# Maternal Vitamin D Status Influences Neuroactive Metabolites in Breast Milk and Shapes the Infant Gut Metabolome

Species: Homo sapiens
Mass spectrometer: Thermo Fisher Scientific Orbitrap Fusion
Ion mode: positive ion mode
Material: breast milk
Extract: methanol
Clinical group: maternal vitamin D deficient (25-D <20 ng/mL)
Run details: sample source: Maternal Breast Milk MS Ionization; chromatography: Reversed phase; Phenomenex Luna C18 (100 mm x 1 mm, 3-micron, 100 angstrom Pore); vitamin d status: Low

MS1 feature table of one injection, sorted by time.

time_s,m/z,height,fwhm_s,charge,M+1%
1549,437.7992,4.4e4,12,2,62
1549,222.1143,3.2e4,10,2,27
1549,331.2128,2.7e4,7,-,-
1549,285.2423,2.4e4,11,-,-
1549,303.2529,2.2e4,8,-,-
1549,568.4081,2.1e4,8,2,74
1549,417.7870,1.9e4,12,2,71
1549,332.2106,1.3e4,6,-,-
1549,221.1166,9.7e4,11,2,25
1549,434.3002,1.5e4,8,-,-
1551,371.3660,2.3e4,12,-,-
1551,439.2984,1.2e4,12,-,-
1552,371.3008,7.3e4,3,-,-
1552,165.9829,1.4e4,10,-,-
1552,371.4034,1.3e4,3,-,-
1552,111.5220,2.6e4,104,-,-
1552,371.2605,1.7e4,6,-,-
1554,371.3323,7.1e4,7,-,-
1554,371.3402,3.0e4,12,-,-
1554,369.3193,1.7e4,5,-,-
1554,434.3003,1.6e4,9,-,-
1555,112.5196,1.2e4,4,-,-
1555,195.0877,8.0e4,97,-,-
1555,333.1358,1.3e4,9,-,-
1557,371.2673,1.7e4,1,-,-
1557,503.3585,1.6e4,11,-,-
1557,645.4964,1.4e4,10,-,-
1558,527.4856,1.5e4,96,-,-
1558,371.2929,2.7e4,7,-,-
1559,644.4929,3.4e4,10,-,-
1561,627.4663,1.6e4,10,-,-
1561,649.4483,1.3e4,11,-,-
1561,434.3007,1.7e4,11,-,-
1561,502.3600,1.5e4,8,-,-
1561,371.2621,1.3e4,7,-,-
1562,165.9829,1.7e4,6,-,-
1563,371.2263,1.6e4,9,-,-
1563,494.5653,2.2e4,15,1,44
1563,525.8708,1.5e4,24,-,-
1565,309.1863,2.7e4,58,-,-
1565,371.2612,1.5e4,4,-,-
1566,600.4670,5.3e4,11,-,-
1566,605.4228,2.9e4,10,1,34
1566,583.4404,2.4e4,11,1,39
1566,147.0652,9.6e4,4,-,-
1567,371.3663,2.4e4,8,-,-
1567,165.9829,1.4e4,23,-,-
1568,434.3008,1.4e4,11,-,-
1569,371.3365,3.2e4,8,-,-
1570,556.4409,7.4e4,11,-,-
1570,540.4180,1.5e4,9,-,-
1570,561.3964,3.7e4,11,1,32
1571,539.4146,3.8e4,12,-,-
1571,557.4442,2.8e4,9,-,-
1571,577.3703,1.3e4,13,1,47
1572,371.3686,1.4e4,7,-,-
1574,471.8304,1.4e4,45,2,60
1575,524.8708,3.4e4,51,-,-
1575,372.3033,2.2e4,11,-,-
1575,495.3885,5.2e4,11,1,30
1577,434.3011,1.7e4,8,-,-
1578,517.3705,6.0e4,9,1,31
1578,371.2922,1.8e4,3,-,-
1578,533.3444,1.5e4,7,-,-
1579,371.3403,2.3e4,15,-,-
1579,371.2926,1.9e4,2,-,-
1579,371.3487,1.4e4,6,-,-
1579,147.0652,1.0e5,8,-,-
1579,524.3733,5.0e4,54,-,-
1579,403.2323,4.3e4,10,-,-
1580,473.3444,9.4e4,8,-,-
1580,451.3625,6.3e4,11,-,-
1580,425.2143,2.7e4,10,-,-
1581,489.3182,1.1e4,10,-,-
1582,469.3925,2.7e4,11,-,-
1582,228.2321,2.2e4,20,-,-
1582,496.4201,1.3e4,6,-,-
1583,452.3659,2.1e4,8,-,-
1583,434.3007,1.6e4,11,-,-
1583,407.3364,8.3e4,11,1,24
1583,523.8721,6.3e4,55,-,-
1583,526.4823,5.1e4,147,-,-
1583,500.4119,2.7e4,9,1,44
1583,474.3478,2.2e4,8,-,-
1583,340.2845,2.1e4,15,-,-
1583,452.3942,1.5e4,5,-,-
1583,371.4022,1.5e4,7,-,-
1583,336.3260,1.2e4,20,-,-
1583,445.2922,1.2e4,6,-,-
1583,404.2360,1.2e4,9,-,-
1584,371.3666,1.9e4,11,-,-
1584,371.3440,1.9e4,6,-,-
1584,371.2315,1.1e4,5,-,-
1585,371.3000,7.3e4,4,-,-
1587,372.3039,2.0e4,9,-,-
1587,371.3620,1.3e4,7,-,-
1587,370.3137,1.6e4,156,-,-
1588,308.1930,1.3e4,8,-,-
1589,385.2923,8.5e4,12,1,20
1589,380.3366,7.1e4,12,1,23
1589,342.2697,1.6e4,10,-,-
1589,408.3682,1.5e4,7,-,-
1589,371.3006,8.3e4,11,-,-
1589,319.2842,7.2e4,12,1,21
1589,336.3107,4.5e4,9,1,20
1589,364.3423,1.2e4,6,-,-
1590,112.0180,9.0e4,10,-,-
1590,371.2269,1.7e4,9,1,25
1592,341.2662,7.1e4,9,-,-
1592,275.2580,3.4e4,14,-,-
1593,280.2634,1.3e4,14,-,-
1593,371.4029,1.3e4,6,-,-
1593,434.3009,1.5e4,4,-,-
1594,371.2631,1.8e4,8,-,-
1594,371.3691,1.4e4,1,-,-
1595,434.3001,1.7e4,7,-,-
1598,371.3483,1.8e4,5,-,-
1598,371.2865,1.3e4,11,-,-
1598,371.3004,8.6e4,10,1,25
1600,300.2896,1.7e4,11,1,24
1602,371.2289,1.5e4,23,-,-
1602,372.3038,2.0e4,12,-,-
1604,434.3009,1.8e4,11,-,-
1605,443.3014,1.9e4,11,-,-
1606,206.1056,2.6e4,10,2,25
1606,226.6189,1.5e4,11,-,-
1607,337.2737,5.0e4,10,1,23
1609,355.2837,2.0e4,10,-,-
1609,371.3633,1.8e4,6,-,-
1609,371.2624,1.8e4,3,-,-
1609,263.2369,1.4e4,11,-,-
1609,443.8029,1.2e4,10,-,-
1611,371.3688,1.7e4,4,-,-
1613,372.3037,2.0e4,4,-,-
1614,522.5966,7.5e4,14,1,37
1614,434.3009,1.8e4,13,-,-
1615,403.2478,1.4e4,21,-,-
1616,371.3007,7.3e4,12,1,23
1616,371.3652,1.7e4,5,-,-
1617,369.3191,1.4e4,7,-,-
1620,371.2886,1.7e4,4,-,-
1622,434.3010,1.7e4,9,-,-
1622,407.2785,1.5e4,11,-,-
1623,371.3448,1.5e4,10,-,-
1623,371.3007,7.8e4,4,1,23
1623,475.3769,1.8e4,2,-,-
1623,251.0468,1.5e4,12,-,-
1624,149.9308,7.7e4,213,-,-
1624,147.0652,7.8e4,5,-,-
1625,165.9417,1.3e4,118,-,-
1626,337.1470,4.2e4,15,-,-
1626,352.3211,2.3e4,15,-,-
1627,147.9311,8.6e4,126,-,-
1628,279.2318,2.1e4,15,1,20
1628,371.3689,1.4e4,8,-,-
1628,371.3006,8.0e4,4,-,-
1628,475.3763,1.5e4,4,-,-
1628,371.3485,1.2e4,5,-,-
1630,503.4304,1.6e4,10,-,-
1630,371.3633,1.6e4,5,-,-
1630,403.3419,1.6e4,5,-,-
1630,377.2657,1.4e4,6,-,-
1630,371.2912,1.4e4,6,-,-
1631,434.3006,1.9e4,6,-,-
1631,206.1057,1.5e4,11,-,-
1632,147.0652,8.1e4,15,-,-
1632,186.2216,2.6e4,486,-,-
1632,471.3289,1.2e4,16,-,-
1632,515.3550,1.2e4,13,-,-
1633,372.3041,1.4e4,5,-,-
1636,371.2642,1.5e4,6,-,-
1636,371.3007,7.7e4,14,1,25
1637,524.3736,2.4e4,33,2,68
1638,372.3041,1.6e4,5,-,-
1638,371.3693,1.2e4,5,-,-
1638,173.0784,3.3e4,527,-,-
1638,405.3212,1.6e4,33,-,-
1638,434.3008,1.7e4,10,-,-
1641,371.3634,1.3e4,2,-,-
1641,129.0546,8.8e4,2,-,-
1642,195.0877,5.8e4,71,-,-
1642,523.8724,3.2e4,33,-,-
1642,487.3600,2.0e4,5,-,-
1642,146.9803,8.2e4,166,-,-
1642,147.9311,6.9e4,8,-,-
1643,579.4611,9.2e4,35,1,36
1643,147.0652,7.4e4,6,-,-
1643,478.3990,4.6e4,29,1,19
1643,459.3855,2.8e4,28,1,40
1643,438.3786,2.1e4,11,-,-
1643,475.3765,2.0e4,3,-,-
1643,482.4046,1.7e4,10,-,-
1643,533.3866,1.7e4,8,-,-
1643,371.3659,1.6e4,7,-,-
1643,614.4827,1.5e4,11,-,-
1643,371.2275,1.5e4,6,-,-
1643,525.3718,1.4e4,15,2,58
1643,465.3783,1.3e4,13,-,-
1643,331.2091,1.2e4,5,-,-
1643,501.4152,1.2e4,3,-,-
1643,486.3862,1.2e4,5,-,-
1643,217.1046,9.4e4,765,-,-
1643,112.0180,7.2e4,15,-,-
1643,443.3340,4.0e4,10,1,26
1643,383.2770,1.2e4,12,-,-
1644,371.3405,1.9e4,4,-,-
1646,372.3039,1.5e4,8,-,-
1647,147.0652,6.6e4,3,-,-
1647,355.2820,2.9e4,14,1,23
1647,367.1892,2.4e4,9,-,-
1647,394.3525,2.3e4,12,-,-
1647,434.3010,1.9e4,7,-,-
1647,619.4379,1.7e4,10,-,-
1648,162.0761,5.4e4,580,-,-
1648,350.3265,1.3e4,12,-,-
1648,305.2475,1.2e4,10,-,-
1649,399.3080,3.4e4,10,-,-
1649,434.3009,2.1e4,4,-,-
1649,428.3547,1.7e4,9,-,-
1649,486.3864,1.4e4,6,-,-
1653,371.3008,6.3e4,11,1,26
1653,547.4385,1.8e4,6,-,-
1654,147.0652,7.3e4,7,-,-
1654,570.4567,2.9e4,10,-,-
1654,575.4119,2.4e4,7,-,-
1654,553.4304,1.4e4,11,-,-
1655,112.0180,6.6e4,11,-,-
1656,641.5703,1.4e4,3,1,52
1657,601.4428,9.5e4,2,1,41
1657,596.4876,6.6e4,13,1,40
1657,526.4308,4.3e4,7,1,26
1657,531.3861,4.0e4,2,1,43
1657,434.3011,2.2e4,11,-,-
1657,509.4042,2.0e4,10,1,33
1657,639.5547,1.8e4,3,-,-
1657,617.4164,1.8e4,3,1,46
1657,552.6346,1.6e4,3,-,-
1657,624.5190,1.1e4,5,-,-
1658,146.9803,8.1e4,4,-,-
1658,111.5220,1.4e4,32,-,-
1659,371.3007,6.8e4,9,-,-
1661,147.0652,6.8e4,5,-,-
1661,465.3783,2.5e4,10,-,-
1661,372.3041,1.4e4,5,-,-
1661,427.2453,1.3e4,6,1,45
1662,487.3601,4.6e4,9,1,25
1662,482.4046,3.3e4,12,-,-
1663,256.2635,7.4e4,12,1,21
1663,149.9308,6.5e4,47,-,-
1663,147.0652,6.1e4,4,-,-
1664,146.9803,8.6e4,5,-,-
1664,112.0180,7.2e4,6,-,-
1667,443.3341,5.0e4,11,1,26
1667,438.3786,2.8e4,12,-,-
1667,421.3521,3.1e4,14,-,-
1667,372.3042,1.2e4,4,-,-
1668,147.0652,5.7e4,2,-,-
1668,146.9803,8.1e4,9,-,-
1669,147.9311,6.6e4,5,-,-
1670,394.3526,1.9e4,11,1,25
1670,475.3763,1.8e4,5,-,-
1670,371.3010,4.6e4,3,1,27
1670,399.3080,3.4e4,10,1,29
1670,434.3009,2.3e4,11,-,-
1671,377.3257,4.2e4,15,1,25
1671,431.8030,1.2e4,8,-,-
1671,371.3650,1.2e4,5,-,-
1673,333.2999,3.1e4,16,-,-
1675,139.9879,8.4e4,4,-,-
1678,236.1299,3.4e4,14,2,31
1678,451.8151,2.0e4,18,2,57
1678,479.3702,1.4e4,6,-,-
1679,235.1322,9.2e4,14,2,25
1679,331.2843,8.1e4,6,1,24
1679,147.0652,5.2e4,8,-,-
1679,359.2443,4.0e4,9,2,50
1679,625.5575,2.8e4,5,1,43
1679,434.3007,2.5e4,6,-,-
1679,431.3016,2.0e4,15,-,-
1679,617.4166,2.0e4,8,-,-
1679,239.2370,1.7e4,5,-,-
1679,596.9411,1.6e4,4,1,39
1679,618.4825,1.6e4,6,-,-
1679,360.2420,1.6e4,9,2,51
1679,459.3946,1.4e4,26,-,-
1679,524.3823,1.2e4,5,2,76
1679,632.5166,1.2e4,8,-,-
1679,573.4540,1.3e4,6,1,40
1680,129.0546,6.9e4,13,-,-
1680,596.4396,2.4e4,6,1,46
1682,146.9803,8.5e4,7,-,-
1683,166.0975,1.4e4,190,-,-
1685,146.9803,8.6e4,3,-,-
1685,139.9879,8.7e4,4,-,-
1688,139.9879,8.5e4,5,-,-
1689,147.9311,6.7e4,26,-,-
1689,167.9413,1.3e4,130,-,-
1690,147.0652,4.8e4,7,-,-
1694,111.0203,1.0e5,7,-,-
1694,282.2791,9.7e4,11,1,21
1694,129.0546,6.4e4,28,-,-
1694,147.0652,4.7e4,11,-,-
1694,337.1672,3.7e4,13,1,22
1694,331.2090,1.4e4,9,-,-
1694,577.3947,1.5e4,6,1,58
1695,371.3280,5.0e4,17,-,-
1695,139.9879,7.6e4,52,-,-
1697,482.4564,2.6e4,4,-,-
1697,531.4074,1.3e4,9,-,-
1697,603.4820,7.8e4,14,-,-
1697,631.5133,2.6e4,14,-,-
1697,605.4257,1.6e4,2,-,-
1697,533.3868,1.5e4,23,1,49
1697,616.4670,1.3e4,11,-,-
1699,371.3288,5.0e4,24,-,-
1699,485.3837,4.8e4,11,-,-
1700,146.9803,9.3e4,22,-,-
1700,371.3328,2.3e4,14,-,-
1700,371.2273,1.2e4,10,-,-
1701,111.0204,7.8e4,4,-,-
1704,111.0203,8.8e4,2,-,-
1705,339.2893,3.3e4,9,-,-
1705,500.4214,2.0e4,5,-,-
1705,625.5577,1.2e4,5,1,41
1706,147.9311,7.5e4,33,-,-
1706,111.0203,6.9e4,2,-,-
1708,188.9577,9.4e4,309,-,-
1709,146.9803,9.1e4,6,-,-
1709,190.9573,8.9e4,269,-,-
1709,147.0652,3.8e4,28,-,-
1709,165.9417,1.3e4,38,-,-
1709,149.9308,6.8e4,26,-,-
1709,281.2475,1.4e4,14,-,-
1711,417.3767,1.2e4,5,-,-
1712,371.2938,1.3e4,8,-,-
1715,149.9308,6.8e4,49,-,-
1715,425.2874,1.5e4,9,-,-
1715,146.9803,8.6e4,3,-,-
1719,111.0203,7.5e4,4,-,-
1719,146.9803,9.2e4,14,-,-
1720,129.0546,4.4e4,20,1,7
1720,354.3366,1.5e4,9,-,-
1720,603.4917,5.6e4,10,-,-
1720,434.3012,4.6e4,33,-,-
1720,617.4802,3.8e4,6,-,-
1720,604.4855,3.6e4,6,-,-
1720,633.4539,3.2e4,10,-,-
1720,391.3417,3.2e4,9,-,-
1720,543.4075,3.1e4,12,-,-
1720,545.4231,2.7e4,8,-,-
1720,552.4982,2.7e4,7,1,46
1720,648.5400,2.7e4,9,1,42
1720,535.4354,2.6e4,10,-,-
1720,413.3237,2.6e4,11,-,-
1720,473.3839,2.4e4,10,-,-
1720,639.5552,1.9e4,5,-,-
1720,641.5709,1.6e4,5,1,43
1720,595.4053,1.4e4,9,-,-
1721,111.0205,6.2e4,4,-,-
1721,327.7033,2.3e4,29,-,-
1722,121.9662,2.9e4,258,-,-
1723,649.4279,1.4e4,8,-,-
1724,628.4986,2.6e4,10,1,33
1725,634.4572,1.2e4,9,-,-
1725,371.2968,1.3e4,17,-,-
1727,174.0761,1.5e4,57,-,-
1728,391.2032,1.5e4,19,-,-
1728,111.0205,5.8e4,3,-,-
1729,308.6892,1.2e4,6,-,-
1730,584.4725,3.0e4,11,-,-
1730,605.4018,1.5e4,6,-,-
1731,589.4280,4.5e4,8,1,33
1731,371.3279,3.2e4,8,-,-
1731,147.0652,3.2e4,4,-,-
1731,585.4758,1.5e4,5,-,-
1731,567.4461,1.4e4,10,-,-
1735,146.9803,9.1e4,4,-,-
1736,146.9803,9.3e4,3,-,-
1736,141.9833,2.3e4,22,-,-
1736,307.6914,2.3e4,22,-,-
1736,540.4466,4.3e4,12,1,32
1736,523.4201,1.9e4,8,-,-
1736,544.4101,1.1e4,9,-,-
1737,545.4021,6.0e4,9,1,27
1737,371.3288,2.4e4,3,-,-
1737,561.3758,1.6e4,11,-,-
1739,146.9803,8.7e4,4,-,-
1740,371.2995,1.8e4,9,-,-
1740,496.4205,2.8e4,11,1,31
1740,479.3939,1.9e4,12,-,-
1740,501.3759,6.3e4,9,1,28
1741,111.0203,5.5e4,3,-,-
1743,458.3532,1.9e4,13,-,-
1743,551.6317,1.8e4,6,-,-
1744,435.3678,2.7e4,10,1,24
1744,500.4214,1.6e4,3,-,-
1744,486.3862,1.1e4,3,-,-
1744,457.3498,7.5e4,10,-,-
1744,452.3944,2.8e4,10,-,-
1745,146.9803,9.2e4,5,-,-
